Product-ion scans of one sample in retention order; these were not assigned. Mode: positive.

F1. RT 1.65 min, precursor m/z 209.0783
(84.960 2) (91.054 2) (96.042 3) (105.035 3) (105.069 3) (116.049 13) (117.053 3) (120.951 2) (123.079 3) (124.076 2) (134.062 14) (144.045 27) (145.046 9) (148.039 6) (158.971 3) (162.055 100) (163.058 17) (176.980 3)

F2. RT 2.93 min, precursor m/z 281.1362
(92.049 28) (95.062 8) (108.044 74) (109.051 5) (122.072 10) (123.081 17) (124.087 100) (125.092 8) (156.012 67) (157.016 7) (158.007 6) (186.033 38) (187.031 8) (204.044 51) (205.045 4) (206.038 4) (213.112 22) (214.117 7) (221.114 5) (279.091 12)

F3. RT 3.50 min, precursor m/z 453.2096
(123.043 4) (207.100 5) (225.122 4) (231.084 4) (239.090 4) (265.103 6) (267.118 8) (267.156 4) (279.121 6) (283.145 4) (377.038 4) (393.210 27) (451.215 100) (453.213 44)

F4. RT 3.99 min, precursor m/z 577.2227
(166.088 5) (183.062 7) (183.115 6) (197.075 6) (209.077 9) (227.058 26) (233.074 6) (235.128 7) (245.072 10) (255.119 6) (263.079 31) (265.134 5) (267.121 9) (271.110 7) (307.112 5) (321.142 7) (323.140 5) (327.169 5) (329.152 8) (335.187 7) (345.118 5) (349.161 5) (358.152 6) (387.205 6) (389.193 6) (415.163 8) (575.213 5) (577.224 100)

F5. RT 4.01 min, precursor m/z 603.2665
(209.077 10) (223.090 4) (227.058 22) (233.075 8) (245.068 44) (246.074 7) (255.124 6) (263.080 80) (264.085 6) (265.101 5) (267.115 5) (271.116 5) (273.065 4) (281.134 6) (305.133 6) (323.147 5) (329.152 7) (335.141 5) (341.158 5) (343.166 4) (345.154 4) (353.156 4) (357.155 7) (415.161 100) (416.165 13) (419.158 5) (419.190 4) (433.169 4)

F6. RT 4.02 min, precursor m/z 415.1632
(123.039 6) (179.105 6) (181.083 14) (183.061 7) (193.083 7) (197.076 11) (207.095 6) (209.049 14) (209.075 16) (213.070 5) (223.091 7) (225.070 8) (225.112 8) (227.058 56) (228.059 13) (233.076 7) (237.108 12) (245.069 100) (246.075 14) (251.085 6) (253.102 7) (255.119 10) (263.078 68) (264.087 11) (267.120 9) (281.135 7) (283.115 9) (285.106 6)

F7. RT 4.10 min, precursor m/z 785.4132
(212.094 5) (267.116 8) (345.148 10) (357.142 7) (397.179 6) (463.108 6) (464.188 6) (509.210 8) (785.410 100)

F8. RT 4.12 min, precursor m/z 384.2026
(109.064 9) (123.040 20) (139.006 17) (161.063 11) (163.067 8) (171.031 10) (177.023 8) (179.067 8) (181.083 10) (183.061 9) (209.083 8) (215.058 9) (223.092 18) (237.106 14) (255.115 12) (258.137 18) (307.113 10) (327.074 9) (338.187 9) (381.187 8) (381.226 8) (382.198 12) (384.203 100)

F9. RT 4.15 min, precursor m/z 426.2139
(70.068 7) (105.033 9) (109.065 6) (111.040 5) (111.079 5) (121.102 6) (123.040 6) (123.076 5) (126.091 6) (149.056 6) (161.128 6) (165.018 7) (180.101 100) (181.105 13) (207.035 6) (223.098 5) (229.046 6) (233.077 12) (237.105 7) (240.094 6) (251.123 6) (255.055 6) (267.155 5) (271.086 7) (273.068 10) (424.239 5) (426.213 50)

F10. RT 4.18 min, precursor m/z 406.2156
(89.060 9) (105.031 9) (109.063 6) (141.055 5) (145.019 6) (149.060 7) (160.989 8) (179.000 7) (182.116 6) (193.089 6) (197.011 13) (206.089 5) (215.021 9) (233.076 78) (234.082 15) (249.042 8) (251.079 7) (256.126 5) (381.697 7) (403.202 5) (403.710 8) (404.223 7) (406.216 100)

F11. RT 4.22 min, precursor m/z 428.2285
(89.060 5) (97.064 1) (105.034 2) (111.043 2) (123.040 2) (133.084 6) (139.072 2) (144.077 1) (145.097 2) (161.064 2) (166.087 2) (177.112 2) (180.101 2) (181.084 2) (189.044 2) (195.056 1) (207.050 2) (209.078 4) (217.102 2) (223.093 3) (233.072 4) (237.107 3) (251.078 2) (381.208 2) (425.217 11) (425.722 9) (426.223 3) (428.228 100)

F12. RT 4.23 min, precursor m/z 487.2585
(123.042 11) (123.080 7) (145.097 7) (156.075 8) (179.069 7) (181.083 19) (195.113 13) (197.077 9) (207.096 7) (209.079 20) (223.094 14) (225.110 10) (233.077 33) (251.125 7) (253.139 7) (255.119 10) (267.121 10) (268.125 10) (269.134 8) (277.101 15) (279.118 14) (281.136 19) (283.108 12) (329.158 9) (484.253 9) (484.305 10) (484.752 13) (487.259 100)

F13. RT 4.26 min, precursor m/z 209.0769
(77.037 12) (84.959 4) (91.050 4) (95.085 6) (96.997 4) (105.034 100) (105.070 8) (106.037 6) (121.099 6) (123.081 6) (125.081 4) (145.102 4) (149.058 36) (151.040 4) (153.021 5) (176.980 4)

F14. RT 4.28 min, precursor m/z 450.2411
(89.060 4) (123.081 2) (133.087 3) (137.056 2) (163.027 1) (166.089 2) (169.084 2) (174.072 2) (177.110 2) (180.101 1) (189.040 2) (209.075 1) (223.091 1) (227.101 1) (233.074 4) (237.108 2) (249.111 2) (251.077 1) (262.124 1) (267.118 1) (277.098 2) (279.122 1) (425.218 2) (425.722 2) (447.234 7) (447.736 7) (448.227 2) (450.240 100)

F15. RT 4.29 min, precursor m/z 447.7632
(89.058 100) (111.079 21) (123.043 34) (133.085 43) (144.077 22) (163.028 28) (169.084 23) (173.074 32) (175.027 27) (177.111 33) (179.111 28) (180.100 37) (181.082 24) (207.053 33) (215.055 32) (221.115 22) (233.075 90) (235.131 29) (237.112 26) (240.109 45) (241.074 20) (251.079 28) (262.122 24) (277.096 25) (281.120 22) (291.074 39) (309.085 42) (425.224 21)

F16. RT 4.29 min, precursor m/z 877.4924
(89.061 2) (123.040 2) (152.982 2) (211.091 3) (357.113 2) (409.216 2) (455.210 2) (487.204 2) (505.229 2) (877.492 100)

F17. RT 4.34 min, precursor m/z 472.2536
(89.060 5) (123.040 2) (133.085 5) (144.077 1) (157.015 2) (166.087 1) (167.066 1) (177.089 2) (177.111 2) (179.104 1) (181.084 3) (195.099 2) (196.087 2) (209.079 3) (211.091 1) (218.097 2) (233.073 2) (265.103 2) (267.120 4) (295.151 2) (297.129 1) (325.159 2) (344.164 1) (345.172 2) (469.244 9) (469.749 5) (470.245 3) (472.253 100)

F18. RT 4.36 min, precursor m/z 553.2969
(89.059 4) (123.041 5) (133.086 9) (177.110 5) (180.099 4) (181.082 3) (197.079 3) (209.076 4) (211.090 4) (237.109 2) (251.125 3) (255.116 2) (271.113 2) (291.115 3) (295.104 2) (295.152 5) (307.149 3) (323.143 3) (325.160 3) (327.143 3) (337.119 2) (337.154 3) (493.255 2) (537.275 3) (550.287 15) (550.787 8) (551.291 5) (553.298 100)

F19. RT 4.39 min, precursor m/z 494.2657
(89.058 4) (123.040 3) (133.084 4) (137.056 5) (179.102 1) (181.079 2) (184.073 1) (197.078 1) (211.087 1) (237.110 1) (251.122 2) (253.074 1) (253.105 1) (262.122 1) (267.119 2) (267.152 1) (271.116 1) (277.092 1) (279.118 2) (281.110 1) (293.135 1) (295.145 2) (309.134 1) (345.147 1) (491.260 4) (491.758 5) (492.258 2) (494.266 100)

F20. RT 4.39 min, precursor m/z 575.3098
(89.057 2) (123.041 1) (133.085 2) (137.057 1) (139.072 1) (169.086 1) (177.113 1) (197.080 1) (209.079 3) (237.107 1) (253.139 2) (255.119 1) (271.110 1) (281.141 1) (283.123 2) (286.074 1) (305.158 1) (329.156 2) (333.056 1) (341.165 1) (349.181 2) (437.228 1) (493.263 2) (525.281 2) (572.298 8) (572.804 5) (573.303 6) (575.309 100)

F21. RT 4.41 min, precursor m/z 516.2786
(89.059 2) (123.041 1) (133.084 3) (144.076 2) (166.087 1) (177.111 2) (178.113 1) (209.076 1) (251.079 1) (267.117 1) (491.254 1) (491.754 1) (513.270 4) (513.771 4) (514.271 2) (516.278 100)

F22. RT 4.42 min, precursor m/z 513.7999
(89.059 100) (97.065 22) (123.041 35) (133.085 76) (144.077 28) (165.064 12) (166.088 22) (177.113 41) (195.100 23) (209.076 23) (219.061 13) (221.135 27) (223.095 14) (233.071 16) (237.109 15) (239.091 13) (249.110 14) (253.144 13) (267.116 37) (277.134 14) (283.113 25) (293.130 13) (295.109 13) (295.148 17) (309.130 18) (311.143 15) (328.159 13) (357.179 15)

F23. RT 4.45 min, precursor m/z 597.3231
(87.046 5) (89.059 31) (99.045 3) (124.079 4) (131.069 7) (133.085 56) (134.086 4) (145.084 11) (177.113 16) (181.084 6) (197.075 7) (209.079 4) (267.122 10) (277.092 4) (279.119 4) (283.114 4) (311.144 3) (323.146 8) (325.154 6) (339.175 4) (341.153 4) (351.131 4) (355.130 4) (525.284 3) (594.317 11) (595.238 4) (595.312 9) (597.322 100)

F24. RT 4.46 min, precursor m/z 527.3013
(89.059 99) (102.068 8) (117.089 7) (122.063 7) (123.043 9) (133.085 100) (144.075 20) (166.089 22) (177.111 46) (179.106 8) (180.099 15) (181.080 8) (188.099 7) (209.074 13) (221.137 9) (223.095 8) (224.077 6) (239.101 63) (253.138 7) (267.119 10) (281.134 8) (287.142 7) (295.156 7) (375.196 9) (386.174 6) (435.212 8) (479.246 6) (525.290 10)

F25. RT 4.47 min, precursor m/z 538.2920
(89.059 2) (111.043 1) (123.079 1) (133.086 2) (139.007 1) (144.077 1) (163.031 1) (166.086 1) (169.084 1) (175.025 1) (177.112 2) (180.101 1) (199.095 1) (209.078 1) (221.138 1) (253.096 1) (255.117 1) (267.126 1) (268.122 1) (293.133 1) (295.149 1) (311.145 1) (323.142 1) (513.263 1) (535.286 4) (535.785 2) (536.283 1) (538.291 100)

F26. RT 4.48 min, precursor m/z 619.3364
(89.059 8) (123.041 3) (133.086 6) (177.109 3) (267.120 3) (289.942 4) (290.925 3) (295.114 3) (323.145 3) (327.118 6) (331.953 6) (351.957 3) (352.942 3) (373.964 4) (393.965 12) (413.974 8) (415.972 8) (455.987 9) (457.978 5) (475.989 8) (477.988 17) (525.282 3) (540.001 57) (558.014 23) (616.325 7) (616.826 5) (617.322 3) (619.336 100)

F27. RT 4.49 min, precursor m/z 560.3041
(89.060 2) (133.085 3) (144.075 1) (177.111 2) (197.078 1) (209.077 1) (221.137 1) (283.112 1) (557.297 3) (557.798 2) (558.301 1) (560.304 100)

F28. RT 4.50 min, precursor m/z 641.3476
(89.059 3) (123.042 2) (133.083 2) (137.056 2) (157.018 1) (193.082 1) (209.077 3) (223.094 2) (237.109 1) (251.088 2) (253.098 1) (267.117 1) (295.148 1) (309.129 2) (311.143 2) (323.143 2) (325.132 1) (325.165 1) (329.155 1) (369.185 1) (481.255 1) (525.285 2) (526.284 1) (569.309 3) (638.340 6) (638.847 6) (639.340 3) (641.347 100)

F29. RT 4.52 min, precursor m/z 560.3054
(89.059 8) (102.067 3) (123.042 3) (123.079 2) (124.080 3) (131.069 1) (133.084 11) (134.088 2) (137.054 2) (139.005 1) (144.076 1) (146.094 2) (177.111 6) (181.084 2) (193.081 1) (195.099 2) (197.080 1) (209.076 2) (211.094 1) (221.140 1) (223.094 1) (267.121 1) (271.114 1) (329.152 1) (557.301 2) (557.801 2) (558.299 2) (560.305 100)

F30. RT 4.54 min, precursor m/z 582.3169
(89.059 3) (123.040 1) (133.085 2) (144.076 1) (166.089 1) (177.110 2) (181.083 1) (209.076 1) (267.119 1) (295.150 1) (307.152 1) (311.143 1) (313.160 1) (323.144 1) (341.152 1) (579.307 2) (579.816 2) (580.310 1) (582.317 100)

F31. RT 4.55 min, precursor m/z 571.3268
(89.059 50) (123.039 17) (133.084 100) (134.088 10) (137.097 10) (144.076 34) (155.102 8) (166.089 28) (177.110 53) (180.101 9) (197.081 8) (209.076 11) (210.115 8) (221.136 17) (229.069 9) (237.109 13) (269.134 10) (283.113 14) (287.148 9) (309.160 10) (311.146 13) (313.159 9) (323.146 11) (325.160 19) (329.154 12) (341.153 8) (393.210 9) (569.311 16)

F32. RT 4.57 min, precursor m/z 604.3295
(89.059 2) (123.041 1) (133.085 2) (137.056 1) (144.075 1) (166.088 1) (177.110 1) (180.100 1) (181.081 1) (209.075 1) (237.106 1) (255.114 1) (267.118 1) (601.321 2) (601.818 1) (602.324 1) (604.329 100)

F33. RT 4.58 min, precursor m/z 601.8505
(89.059 76) (123.041 24) (123.079 20) (133.085 100) (137.054 15) (144.076 41) (165.090 14) (166.089 45) (177.111 42) (178.120 13) (181.081 17) (188.101 24) (197.081 12) (209.076 42) (237.109 12) (251.083 16) (251.127 13) (271.108 15) (279.120 10) (284.117 11) (295.107 10) (297.128 11) (311.148 22) (341.115 11) (341.155 16) (343.161 12) (357.148 10) (464.217 10)

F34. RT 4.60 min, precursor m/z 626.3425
(89.059 2) (133.085 2) (144.076 2) (166.088 2) (177.110 2) (188.100 1) (209.075 1) (210.114 1) (221.136 1) (223.090 1) (267.118 1) (271.114 1) (309.163 1) (311.145 1) (323.144 1) (344.174 1) (466.227 1) (468.247 3) (540.014 1) (541.005 1) (593.326 1) (594.335 1) (623.026 9) (623.335 3) (623.835 2) (624.023 4) (624.328 1) (626.343 100)

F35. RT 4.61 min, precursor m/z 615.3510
(89.059 100) (123.041 23) (124.078 18) (131.070 11) (133.085 96) (134.088 11) (144.075 43) (155.098 12) (166.087 29) (177.110 69) (188.101 17) (202.084 12) (221.137 20) (265.098 11) (267.117 20) (297.121 11) (311.141 12) (313.152 16) (325.151 23) (365.139 19) (366.151 20) (490.227 15) (491.230 19) (492.246 15) (595.320 11) (611.323 11) (612.316 12) (613.324 13)

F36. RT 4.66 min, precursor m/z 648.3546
(89.058 10) (102.066 3) (124.078 3) (133.085 18) (137.057 3) (144.076 2) (146.090 2) (153.089 1) (155.097 3) (175.093 2) (177.109 8) (188.103 2) (209.076 2) (211.095 2) (221.135 4) (255.110 2) (267.118 3) (329.149 3) (339.175 2) (341.150 3) (357.142 2) (358.161 1) (377.167 2) (470.257 2) (492.242 2) (617.324 5) (645.345 2) (648.355 100)

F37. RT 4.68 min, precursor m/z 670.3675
(89.058 2) (97.064 2) (113.057 1) (123.039 2) (133.085 4) (137.054 1) (139.008 1) (144.075 2) (157.015 1) (166.088 2) (177.111 2) (179.066 1) (179.100 1) (181.083 2) (188.098 1) (237.107 1) (269.132 2) (271.109 1) (353.156 1) (385.184 2) (395.168 1) (397.178 1) (399.160 1) (411.199 1) (667.357 4) (667.862 3) (668.349 2) (670.367 100)

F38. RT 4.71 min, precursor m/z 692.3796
(89.058 3) (123.040 2) (131.070 1) (133.085 5) (137.056 2) (144.074 3) (166.087 2) (177.110 3) (181.082 1) (188.100 1) (195.095 1) (197.081 1) (209.074 2) (211.090 2) (215.057 1) (221.135 1) (251.127 1) (255.116 1) (267.115 1) (281.133 1) (345.152 1) (357.154 1) (387.202 1) (689.369 3) (689.882 1) (690.373 1) (690.872 1) (692.379 100)

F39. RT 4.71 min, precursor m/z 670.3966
(89.059 51) (97.064 19) (102.063 17) (113.060 18) (123.040 26) (133.085 100) (137.056 17) (165.092 15) (177.112 23) (181.088 16) (197.077 19) (209.076 23) (235.095 15) (237.106 20) (251.090 15) (251.122 24) (269.127 15) (279.153 15) (295.111 19) (311.151 21) (325.156 29) (351.131 16) (353.154 23) (357.145 15) (365.193 15) (369.183 17) (385.181 17) (401.130 18)

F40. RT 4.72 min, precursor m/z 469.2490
(80.053 17) (89.060 78) (102.065 19) (123.041 36) (123.079 21) (124.078 16) (133.083 100) (144.074 15) (146.090 28) (159.116 15) (177.110 39) (193.082 25) (195.098 19) (209.076 54) (221.137 27) (223.094 32) (233.069 17) (237.109 31) (251.083 19) (267.116 34) (283.112 16) (293.138 20) (305.148 22) (345.145 15) (437.233 21) (467.199 15) (467.248 34) (469.244 59)

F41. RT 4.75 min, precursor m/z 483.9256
(89.059 37) (123.040 23) (133.085 92) (137.056 13) (144.074 14) (157.013 12) (163.029 16) (166.087 12) (177.109 18) (181.083 24) (183.057 14) (209.075 42) (211.089 14) (223.092 18) (233.081 13) (251.083 12) (251.124 22) (255.120 14) (265.106 18) (267.119 19) (271.111 12) (277.096 27) (281.132 15) (323.146 12) (481.264 38) (481.919 75) (482.253 44) (483.924 100)

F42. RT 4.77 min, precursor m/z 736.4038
(89.059 5) (123.040 3) (124.077 2) (133.084 18) (139.071 2) (177.109 3) (178.113 3) (193.083 2) (197.080 2) (207.094 2) (209.076 3) (210.081 2) (212.090 2) (251.124 2) (255.112 2) (269.135 3) (285.129 3) (295.147 2) (341.198 2) (345.148 3) (397.178 2) (415.186 2) (419.189 2) (423.229 2) (431.186 2) (733.374 3) (733.895 3) (736.403 100)

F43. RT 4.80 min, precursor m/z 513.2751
(89.059 17) (123.041 15) (133.084 40) (144.075 7) (165.051 6) (166.087 7) (175.026 7) (177.109 20) (179.067 6) (181.080 13) (195.097 12) (209.075 19) (221.132 7) (223.093 7) (235.124 6) (237.112 10) (251.090 7) (251.122 9) (255.115 8) (267.117 21) (269.128 6) (281.129 7) (295.150 7) (309.128 10) (323.137 7) (511.267 47) (511.605 26) (513.274 100)

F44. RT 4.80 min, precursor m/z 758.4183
(89.059 11) (117.090 3) (123.041 5) (124.079 3) (133.084 14) (137.057 3) (177.110 9) (179.067 3) (181.083 3) (193.079 3) (197.079 5) (209.076 6) (223.089 3) (237.106 3) (251.087 3) (255.114 4) (267.118 3) (271.081 3) (285.120 3) (311.137 3) (353.204 3) (383.201 3) (385.179 4) (397.182 8) (401.180 5) (415.188 3) (435.203 3) (758.416 100)

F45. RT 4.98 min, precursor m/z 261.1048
(111.041 7) (119.080 6) (123.077 9) (127.072 6) (137.092 5) (139.003 5) (153.020 10) (159.114 11) (161.041 6) (175.024 7) (259.107 26) (261.105 100)

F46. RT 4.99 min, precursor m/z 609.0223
(80.053 9) (89.058 16) (102.067 9) (123.040 16) (133.083 28) (137.053 9) (163.071 6) (177.109 11) (180.098 100) (181.080 11) (181.102 14) (195.096 8) (197.074 14) (209.074 12) (223.088 8) (251.121 6) (253.136 7) (261.103 19) (271.111 8) (295.082 7) (303.165 38) (304.168 7) (359.186 8) (367.164 6) (369.137 7) (369.182 15) (482.220 9) (607.293 8)

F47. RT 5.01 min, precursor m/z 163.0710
(77.037 32) (78.041 6) (95.045 12) (105.032 100) (107.084 5)

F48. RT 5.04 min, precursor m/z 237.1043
(77.039 8) (93.067 4) (95.048 8) (105.031 100) (105.066 5) (123.040 5) (123.079 13) (135.078 3) (142.075 4) (157.017 4) (161.089 3) (163.071 18) (179.064 3) (179.103 5)

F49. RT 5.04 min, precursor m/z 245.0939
(70.065 30) (88.073 47) (91.051 20) (93.067 21) (106.084 70) (107.083 35) (109.060 20) (111.079 23) (121.098 27) (123.076 58) (124.083 36) (139.000 23) (139.105 19) (140.990 20) (157.011 42) (158.991 19) (167.016 22) (169.084 35) (175.002 28) (185.129 20) (228.226 100) (245.091 57)

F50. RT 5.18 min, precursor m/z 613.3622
(89.060 8) (102.069 6) (123.043 7) (124.081 8) (133.086 19) (137.058 5) (144.077 7) (166.091 7) (177.089 6) (177.110 9) (180.102 100) (181.106 6) (195.101 4) (197.079 3) (210.118 6) (281.135 4) (295.152 4) (305.189 4) (329.158 3) (341.160 3) (353.230 4) (369.194 6) (387.206 3) (525.285 3) (610.847 9) (611.096 11) (611.345 11) (611.591 6)

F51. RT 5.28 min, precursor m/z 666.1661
(73.032 11) (80.055 9) (87.046 12) (89.062 51) (97.067 9) (102.070 16) (123.043 12) (124.047 10) (124.084 16) (133.088 100) (137.062 13) (139.078 11) (144.080 13) (146.097 10) (168.113 9) (177.115 23) (181.088 15) (189.042 9) (195.101 13) (197.083 24) (211.098 11) (237.114 9) (251.091 8) (255.125 21) (323.150 9) (329.163 10) (365.197 9) (663.346 14)

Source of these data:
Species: Homo sapiens
MS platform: maXis
Preparation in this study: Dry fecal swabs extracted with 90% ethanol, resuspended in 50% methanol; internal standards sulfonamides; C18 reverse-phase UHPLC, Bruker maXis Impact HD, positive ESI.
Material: feces (swab extract)
Method: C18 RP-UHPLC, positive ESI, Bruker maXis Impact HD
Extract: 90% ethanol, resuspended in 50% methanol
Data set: feeding study
